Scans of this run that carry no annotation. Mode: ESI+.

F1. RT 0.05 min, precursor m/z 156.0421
20-100%: 72.9375,90.9478,113.9638,131.9744,156.0423 | 5-20%: 74.0968,130.0629,132.9585 | 0-5%: 115.9643

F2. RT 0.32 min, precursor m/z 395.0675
20-100%: 169.0348,181.0348,187.0454,199.0454,213.0247,231.0354,275.0250,287.0248 | 5-20%: 119.0191,131.0192,143.0191,145.0347,155.0191,159.0505,161.0297,170.0362,171.0141,171.0504,173.0298,188.0470,189.0245,225.0249,243.0354,257.0145,276.0269,293.0355,305.0356 | 0-5%: 288.0267

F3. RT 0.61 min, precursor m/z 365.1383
20-100%: 207.0314,347.1176,365.1418 | 5-20%: 70.0655,148.9899,191.0590,205.0166,213.0219 | 0-5%: 95.9114,115.8797

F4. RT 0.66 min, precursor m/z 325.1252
20-100%: 325.1271 | 5-20%: 70.0655,84.0810 | 0-5%: 69.9923,72.0814,84.0446,85.0287,87.0443,114.9620,136.0622,145.0648,151.0387,166.0869,187.9773,307.1142

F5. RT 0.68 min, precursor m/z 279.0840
20-100%: 69.0702,70.0654,81.0699,84.0446,95.0492,99.0441,105.1446,120.0811,136.0757,137.0599,149.0601,167.0695,177.0535,179.0697,181.0505,181.0970,182.8668,188.0892,234.1116,235.0596,251.0914,262.1086

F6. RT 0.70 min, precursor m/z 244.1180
20-100%: 82.0654,84.0446,86.0966,100.0757,244.1157 | 5-20%: 83.0494,94.0653,98.0967,132.1022,144.1019,178.0869,197.1288,226.1086 | 0-5%: 70.0656,71.0497,84.0809,85.0281,95.0494,97.0283,99.0439,112.0757,116.0710,116.1071,123.0441,124.0763,138.0921,196.0974,198.1489

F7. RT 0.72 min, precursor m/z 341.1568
20-100%: 341.1594 | 5-20%: 70.0655,112.0874,216.1244,241.1185 | 0-5%: 63.0611,71.0495,77.1054,116.8869,126.0550,137.0243

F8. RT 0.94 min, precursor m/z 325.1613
20-100%: 325.1637 | 0-5%: 55.0547,56.9656,61.0566,70.0659,87.0442,101.0598,125.0710,181.0506,225.1229,225.8149,316.1884

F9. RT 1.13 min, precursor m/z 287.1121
20-100%: 287.1136 | 5-20%: 70.0655 | 0-5%: 62.9871,116.0710,241.0751,259.0856

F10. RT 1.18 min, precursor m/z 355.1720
20-100%: 355.1747 | 5-20%: 70.0654,184.1380,337.1261

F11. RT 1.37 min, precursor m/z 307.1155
20-100%: 59.0659,70.0654,111.1166,112.0868,291.1199

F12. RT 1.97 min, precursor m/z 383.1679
20-100%: 383.1689 | 0-5%: 161.8239,220.0712,256.8376

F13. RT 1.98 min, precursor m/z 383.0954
20-100%: 383.0941 | 5-20%: 70.0656 | 0-5%: 76.0786,138.9173

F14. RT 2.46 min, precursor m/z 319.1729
20-100%: 319.1725 | 0-5%: 62.9641,67.0544,70.0657,81.0701,83.0495,95.0495,96.0629,101.0600,109.1017,123.0453,137.0601,139.0392,151.0390,167.0347,184.9997,259.0941,282.0728

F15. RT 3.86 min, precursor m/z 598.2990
20-100%: 184.0735 | 5-20%: 86.0966,345.1811,346.1846,347.1873,472.2715 | 0-5%: 471.2684

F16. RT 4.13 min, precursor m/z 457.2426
20-100%: 71.0858,79.0545,81.0703,83.0858,89.0599,93.0701,95.0856,97.1015,99.0443,99.0807,107.0858,109.0651,109.1012,121.1013,123.0437,123.0804,125.0963,133.1013,135.0805,149.0966,153.0917,165.0914,167.1070,177.0912,189.1127,227.1283,261.1120,457.2411

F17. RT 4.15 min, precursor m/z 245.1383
20-100%: 55.0548,83.0857,97.1013,107.0857,125.0963,175.0756,189.1124,245.1367 | 5-20%: 57.0341,67.0547,69.0341,69.0704,79.0545,81.0701,93.0699,105.0336,135.0808,143.1062,153.0902,157.1011,159.1158,163.0758,171.1007,227.1268 | 0-5%: 109.1008,145.0639,145.1004,185.1316

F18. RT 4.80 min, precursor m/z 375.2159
20-100%: 375.2153 | 5-20%: 70.0655,71.0494,81.0701,93.0702,95.0493,95.0857,99.0442,105.0702,107.0857,109.1013,119.0858,121.0648,121.1014,123.0803,125.0963,127.1121,133.1014,135.0804,145.1014,149.0964,159.1171,161.0966,163.1123,205.1228,357.2051,357.2432 | 0-5%: 83.0494

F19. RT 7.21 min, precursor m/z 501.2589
20-100%: 215.0449,501.2615 | 5-20%: 343.1288,371.1239,399.1917,427.1864,445.1970 | 0-5%: 158.9820,216.0489,269.0556,271.0714,287.0671,297.0509,315.0613,327.1338,345.1457,389.1341,400.1964,401.2075,428.1915,443.3348

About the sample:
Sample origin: Homo sapiens
Mass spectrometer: Q Exactive
Method: C18 RP-UHPLC Q Exactive positive
Swab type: S2
Material: feces
Extract: 90% methanol
Study: Mass Spectrometric Assessment of Swabs Used for Sample Collection
